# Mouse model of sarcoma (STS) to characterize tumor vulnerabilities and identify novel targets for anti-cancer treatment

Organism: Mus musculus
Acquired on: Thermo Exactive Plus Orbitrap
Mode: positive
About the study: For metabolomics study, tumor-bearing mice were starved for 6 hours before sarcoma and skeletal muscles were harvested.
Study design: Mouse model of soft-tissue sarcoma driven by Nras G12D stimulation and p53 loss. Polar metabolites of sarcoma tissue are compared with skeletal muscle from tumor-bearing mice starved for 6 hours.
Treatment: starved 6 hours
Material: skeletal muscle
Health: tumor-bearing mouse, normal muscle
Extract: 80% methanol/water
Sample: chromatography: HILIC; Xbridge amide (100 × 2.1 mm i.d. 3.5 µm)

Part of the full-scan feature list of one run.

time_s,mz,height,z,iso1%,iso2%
509,482.198,1.1e5,-,-,-
509,241.031,6.7e4,-,-,-
509,761.588,5.7e4,-,-,-
509,349.074,5.1e4,-,-,-
509,734.572,4.5e4,-,-,-
509,377.054,4.5e4,-,-,-
509,99.044,3.9e4,-,-,-
510,90.055,2.9e5,-,-,-
510,99.092,2.8e5,-,-,-
510,274.188,1.6e5,-,-,-
510,150.078,1.0e5,-,-,-
510,163.116,6.9e4,-,-,-
510,261.156,6.6e4,-,-,-
510,160.097,5.5e4,-,-,-
510,327.009,4.9e4,-,-,-
510,142.134,4.7e4,-,-,-
510,246.170,4.7e4,-,-,-
510,176.103,4.1e4,-,-,-
510,144.139,3.9e4,-,-,-
510,120.066,3.5e4,-,-,-
510,106.050,3.3e4,-,-,-
510,834.602,3.2e4,-,-,-
511,127.098,3.9e5,-,-,-
511,112.087,2.8e5,-,-,-
511,174.088,2.4e5,-,-,-
511,74.097,1.9e5,-,-,-
511,70.065,1.8e5,-,-,-
511,133.074,1.8e5,-,-,-
511,82.014,1.3e5,-,-,-
511,276.167,6.4e4,-,-,-
511,189.135,6.1e4,-,-,-
511,243.177,5.8e4,-,-,-
511,164.129,5.7e4,-,-,-
511,114.055,5.1e4,-,-,-
511,177.958,5.1e4,-,-,-
511,128.082,4.8e4,-,-,-
511,187.001,4.4e4,-,-,-
511,140.995,4.3e4,-,-,-
511,159.077,4.2e4,-,-,-
511,85.076,4.0e4,-,-,-
511,134.118,3.7e4,-,-,-
511,146.093,3.6e4,-,-,-
511,139.098,3.5e4,-,-,-
511,146.165,3.3e4,-,-,-
511,116.082,3.0e4,-,-,-
511,161.980,2.9e4,-,-,-
511,222.001,2.9e4,-,-,-
511,85.065,2.6e4,-,-,-
512,84.081,2.2e5,-,-,-
512,130.087,1.4e5,-,-,-
512,223.075,5.1e4,-,-,-
512,156.070,4.1e4,-,-,-
512,142.087,3.8e4,-,-,-
512,148.061,3.6e4,-,-,-
512,90.092,3.3e4,-,-,-
512,383.070,2.3e4,-,-,-
512,128.018,2.0e4,-,-,-
514,276.156,1.1e5,-,-,-
514,261.037,1.0e5,-,-,-
514,283.019,8.0e4,-,-,-
514,102.968,4.4e4,-,-,-
514,243.074,3.0e4,-,-,-
514,260.186,2.9e4,-,-,-
514,248.160,2.9e4,-,-,-
514,191.103,2.8e4,-,-,-
514,89.079,2.8e4,-,-,-
514,529.973,2.5e4,-,-,-
514,102.009,2.0e4,-,-,-
515,122.081,3.9e5,-,-,-
515,246.181,8.8e4,-,-,-
515,846.656,4.1e4,-,-,-
515,849.656,3.6e4,-,-,-
515,846.798,3.6e4,-,-,-
515,254.117,3.4e4,-,-,-
515,796.739,2.5e4,-,-,-
515,848.153,2.4e4,-,-,-
517,262.140,1.2e5,-,-,-
517,129.102,1.0e5,-,-,-
517,375.224,9.6e4,-,-,-
517,188.116,6.1e4,-,-,-
517,849.367,3.9e4,2,57,-
517,849.582,3.5e4,-,-,-
517,852.506,3.4e4,-,-,-
517,136.048,3.3e4,-,-,-
517,854.006,3.1e4,-,-,-
517,851.150,3.0e4,-,-,-
517,852.292,2.8e4,2,104,-
517,851.934,2.6e4,2,118,-
517,178.036,2.5e4,-,-,-
517,304.162,2.5e4,-,-,-
517,847.012,1.9e4,-,-,-
517,155.082,1.9e4,-,-,-
518,400.145,1.4e5,-,-,-
518,262.151,8.5e4,-,-,-
518,118.069,5.6e4,-,-,-
518,148.097,4.3e4,-,-,-
518,852.220,3.4e4,-,-,-
518,849.509,3.1e4,-,-,-
518,850.937,3.0e4,-,-,-
518,851.008,2.6e4,-,-,-
518,852.079,2.5e4,2,105,-
518,848.226,2.4e4,-,-,-
518,851.081,2.3e4,-,-,-
518,853.862,2.2e4,-,-,-
518,290.146,2.1e4,-,-,-
519,242.642,4.8e5,2,21,-
519,484.277,1.0e5,1,27,-
519,234.145,5.0e4,-,-,-
519,852.364,4.0e4,-,-,-
519,91.054,3.8e4,-,-,-
519,846.585,2.8e4,-,-,-
519,846.868,2.7e4,-,-,-
519,156.108,2.6e4,-,-,-
519,99.531,2.0e4,-,-,-
521,85.029,3.3e5,-,-,-
521,97.029,3.1e5,-,-,-
521,667.230,2.6e5,1,33,-
521,325.113,2.4e5,-,-,-
521,689.212,2.3e5,1,30,-
521,145.050,1.4e5,-,-,-
521,487.167,1.0e5,-,-,-
521,649.219,1.0e5,-,-,-
521,765.206,5.0e4,-,-,-
521,191.626,4.5e4,-,-,-
521,705.184,3.5e4,-,-,-
521,848.368,3.4e4,-,-,-
521,183.062,3.2e4,-,-,-
521,848.296,3.0e4,1,71,-
521,163.060,3.0e4,-,-,-
521,81.034,2.3e4,-,-,-
521,848.511,2.3e4,-,-,-
521,225.124,2.1e4,-,-,-
521,851.222,2.0e4,-,-,-
521,161.046,1.9e4,-,-,-
522,160.108,1.2e5,-,-,-
522,303.178,4.5e4,-,-,-
522,302.208,3.8e4,-,-,-
522,848.439,3.3e4,1,78,-
522,846.730,3.2e4,-,-,-
522,98.978,2.5e4,-,-,-
524,181.029,1.5e5,1,7,-
524,101.071,1.3e5,-,-,-
524,143.082,1.0e5,-,-,-
524,132.072,9.2e4,-,-,-
524,123.041,8.1e4,-,-,-
524,275.172,7.5e4,-,-,-
524,145.109,4.3e4,-,-,-
524,117.102,3.1e4,-,-,-
524,118.082,2.7e4,-,-,-
524,111.069,2.2e4,-,-,-
524,129.066,1.9e4,-,-,-
525,162.113,4.7e5,-,-,-
525,114.092,3.2e5,-,-,-
525,146.060,2.8e5,1,10,-
525,131.118,1.2e5,-,-,-
525,97.992,7.7e4,-,-,-
525,166.052,7.6e4,1,13,-
525,104.992,7.0e4,-,-,-
525,179.991,6.3e4,-,-,-
525,225.117,5.0e4,-,-,-
525,156.071,5.0e4,-,-,-
525,195.969,4.1e4,-,-,-
525,276.167,3.9e4,-,-,-
525,192.160,3.2e4,-,-,-
525,145.076,2.9e4,-,-,-
525,206.067,2.5e4,-,-,-
525,392.288,2.5e4,-,-,-
525,97.040,2.4e4,-,-,-
525,200.023,2.3e4,-,-,-
525,128.101,2.1e4,-,-,-
525,132.085,2.0e4,-,-,-
525,156.150,2.0e4,-,-,-
525,133.083,1.9e4,-,-,-
527,152.048,1.3e5,-,-,-
527,100.024,1.1e5,-,-,-
527,142.948,1.0e5,-,-,-
527,104.071,7.6e4,-,-,-
527,100.076,6.0e4,-,-,-
527,184.046,5.0e4,-,-,-
527,203.007,4.8e4,-,-,-
527,322.993,4.5e4,-,-,-
527,243.176,4.2e4,2,31,-
527,371.037,3.9e4,-,-,-
527,76.076,3.6e4,-,-,-
527,202.057,3.3e4,-,-,-
527,508.004,3.1e4,-,-,-
527,262.907,3.0e4,-,-,-
527,154.059,3.0e4,-,-,-
527,444.032,2.9e4,-,-,-
527,279.160,2.5e4,-,-,-
527,118.035,2.5e4,-,-,-
527,450.019,2.5e4,-,-,-
527,371.316,2.4e4,-,-,-
527,103.006,2.3e4,-,-,-
527,354.285,2.2e4,-,-,-
527,198.986,2.1e4,-,-,-
527,101.060,2.0e4,-,-,-
527,370.053,2.0e4,-,-,-
528,128.071,5.2e5,1,6,-
528,123.055,4.9e5,-,-,-
528,136.062,3.2e5,-,-,-
528,119.090,2.0e5,1,8,-
528,178.059,1.8e5,-,-,-
528,246.157,1.7e5,-,-,-
528,72.081,1.3e5,-,-,-
528,101.009,1.3e5,-,-,-
528,170.072,1.0e5,1,13,-
528,132.073,9.4e4,-,-,-
528,128.954,6.2e4,-,-,-
528,156.072,5.1e4,-,-,-
528,140.068,5.1e4,-,-,-
528,195.122,5.0e4,-,-,-
528,329.006,4.8e4,-,-,-
528,155.975,4.7e4,-,-,-
528,156.084,4.6e4,-,-,-
528,175.119,4.3e4,-,-,-
528,247.094,4.1e4,-,-,-
528,429.041,3.9e4,-,-,-
528,141.051,3.8e4,-,-,-
528,154.942,3.2e4,-,-,-
528,177.007,3.2e4,-,-,-
528,111.067,3.0e4,-,-,-
528,151.097,3.0e4,-,-,-
528,221.021,2.9e4,-,-,-
528,96.045,2.8e4,-,-,-
528,118.091,2.8e4,-,-,-
528,200.041,2.8e4,-,-,-
528,74.071,2.7e4,-,-,-
528,82.065,2.6e4,-,-,-
528,161.030,2.5e4,-,-,-
528,144.982,2.3e4,-,-,-
528,208.170,2.1e4,-,-,-
528,399.145,2.0e4,-,-,-
528,198.989,1.9e4,-,-,-
530,116.986,3.2e5,-,-,-
530,106.086,3.2e5,-,-,-
530,143.036,2.0e5,1,10,-
530,160.046,1.6e5,-,-,-
530,846.310,7.1e4,-,-,-
530,86.060,5.0e4,-,-,-
530,232.125,4.7e4,-,-,-
530,176.023,3.3e4,-,-,-
530,180.904,2.9e4,-,-,-
530,399.347,2.6e4,-,-,-
530,162.043,2.5e4,-,-,-
530,179.040,2.3e4,-,-,-
530,173.985,2.2e4,-,-,-
530,89.107,2.1e4,-,-,-
531,194.033,2.4e5,-,-,-
531,119.019,8.7e4,-,-,-
532,170.033,2.7e5,-,-,-
532,144.928,1.1e5,-,-,-
532,158.922,4.5e4,-,-,-
534,162.900,2.8e5,-,-,-
534,78.956,1.9e5,-,-,-
534,298.993,1.5e5,-,-,-
534,196.878,1.3e5,-,-,-
534,279.086,1.2e5,-,-,-
534,176.894,1.1e5,-,-,-
534,222.030,9.8e4,-,-,-
534,387.011,7.4e4,-,-,-
534,152.022,5.4e4,-,-,-
535,250.808,4.3e5,-,-,-
535,232.842,3.6e5,-,-,-
535,316.786,2.4e5,-,-,-
535,207.989,1.6e5,-,-,-
535,252.919,1.4e5,-,-,-
535,314.845,1.2e5,-,-,-
535,306.775,1.2e5,-,-,-
535,317.042,1.2e5,-,-,-
535,236.941,1.2e5,-,-,-
535,336.949,1.0e5,-,-,-
535,252.806,9.7e4,-,-,-
535,632.759,9.4e4,-,-,-
535,296.928,7.5e4,-,-,-
535,374.905,6.4e4,-,-,-
535,336.915,5.4e4,-,-,-
535,196.953,5.4e4,-,-,-
535,203.983,3.8e4,-,-,-
535,429.241,3.5e4,-,-,-
536,214.850,3.9e5,-,-,-
536,356.856,3.4e5,-,-,-
536,630.783,2.9e5,-,-,-
536,136.932,2.9e5,-,-,-
536,176.883,2.8e5,-,-,-
536,454.833,2.7e5,-,-,-
536,176.882,2.1e5,-,-,-
536,532.807,1.6e5,-,-,-
536,176.865,1.5e5,-,-,-
536,470.863,1.3e5,-,-,-
536,448.760,1.3e5,-,-,-
536,136.956,1.0e5,-,-,-
536,201.934,9.4e4,-,-,-
536,456.831,9.3e4,-,-,-
536,358.854,7.3e4,-,-,-
536,336.853,6.5e4,-,-,-
536,140.918,6.0e4,-,-,-
536,312.828,5.9e4,-,-,-
536,180.878,4.9e4,-,-,-
536,472.862,4.9e4,-,-,-
536,150.956,3.6e4,-,-,-
537,608.720,4.2e5,-,-,-
537,176.867,3.4e5,-,-,-
537,276.851,2.7e5,-,-,-
537,408.806,2.7e5,-,-,-
537,446.763,2.5e5,-,-,-
537,610.718,2.4e5,-,-,-
537,552.810,2.2e5,-,-,-
537,310.829,2.1e5,-,-,-
537,317.924,1.7e5,-,-,-
537,708.696,1.7e5,-,-,-
537,506.783,1.5e5,-,-,-
537,724.726,1.4e5,-,-,-
537,358.814,1.3e5,-,-,-
537,554.809,1.2e5,-,-,-
537,136.928,1.0e5,-,-,-
537,590.749,1.0e5,-,-,-
537,377.931,1.0e5,-,-,-
537,74.084,9.4e4,-,-,-
537,689.725,9.0e4,-,-,-
537,219.947,8.4e4,-,-,-
537,234.940,7.7e4,-,-,-
537,583.280,7.4e4,-,-,-
537,222.824,6.9e4,-,-,-
537,569.287,6.7e4,-,-,-
537,234.876,6.4e4,-,-,-
537,726.726,6.3e4,-,-,-
537,80.532,6.3e4,-,-,-
538,294.880,3.3e5,-,-,-
538,336.872,2.2e5,-,-,-
538,293.886,1.2e5,-,-,-
538,236.906,1.1e5,-,-,-
538,554.769,9.7e4,-,-,-
538,410.804,8.6e4,-,-,-
538,539.764,8.4e4,-,-,-
538,540.764,8.3e4,-,-,-
538,112.896,7.0e4,-,-,-
538,882.740,4.3e4,-,-,-
540,696.782,4.0e5,1,65,29
540,373.833,3.6e5,-,-,-
540,222.900,2.2e5,-,-,-
540,750.721,1.8e5,-,-,-
540,712.786,1.7e5,-,-,-
540,808.765,1.6e5,-,-,-
540,236.903,1.6e5,-,-,-
540,806.805,1.6e5,-,-,-
540,815.228,1.3e5,1,68,-
540,124.923,1.3e5,-,-,-
540,667.263,1.3e5,-,-,-
540,716.252,1.2e5,-,-,-
540,280.866,1.2e5,-,-,-
540,140.943,1.1e5,-,-,-
540,654.743,1.1e5,-,-,-
540,782.765,1.0e5,-,-,-
540,614.849,1.0e5,-,-,-
540,842.746,1.0e5,-,-,-
540,884.680,9.8e4,-,-,-
540,746.271,9.3e4,-,-,-
540,566.814,8.8e4,-,-,-
540,534.825,8.5e4,-,-,-
540,672.758,8.5e4,-,-,-
540,518.830,7.5e4,-,-,-
540,70.090,6.6e4,-,-,-
541,670.761,5.2e5,-,-,-
541,826.777,5.0e5,-,-,-
541,86.909,4.7e5,-,-,-
541,618.772,4.4e5,1,57,22
541,684.787,4.2e5,-,-,-
541,804.673,4.0e5,1,31,68
541,715.749,3.6e5,-,-,-
541,710.788,3.1e5,-,-,-
541,814.726,2.9e5,-,-,-
541,376.825,2.9e5,-,-,-
541,83.222,2.9e5,-,-,-
541,686.787,2.7e5,-,-,-
541,650.787,2.3e5,-,-,-
541,588.811,2.1e5,-,-,-
541,589.751,2.0e5,-,-,-
541,564.815,2.0e5,-,-,-
541,637.740,1.9e5,-,-,-
541,662.792,1.8e5,-,-,-
541,490.834,1.8e5,-,-,-
541,668.262,1.8e5,1,40,-
541,766.238,1.7e5,1,51,-
541,378.843,1.7e5,-,-,-
541,80.533,1.6e5,-,-,-
541,598.804,1.6e5,1,62,-
541,744.770,1.6e5,-,-,-
541,786.703,1.6e5,1,53,-
541,588.752,1.6e5,-,-,-
541,664.790,1.4e5,-,-,-
541,652.745,1.4e5,-,-,-
541,334.914,1.4e5,-,-,-
541,138.933,1.3e5,-,-,-
541,138.933,1.2e5,-,-,-
541,808.804,1.2e5,-,-,-
541,760.770,9.7e4,-,-,-
541,84.970,9.6e4,-,-,-
541,616.808,9.3e4,-,-,-
541,80.755,9.3e4,-,-,-
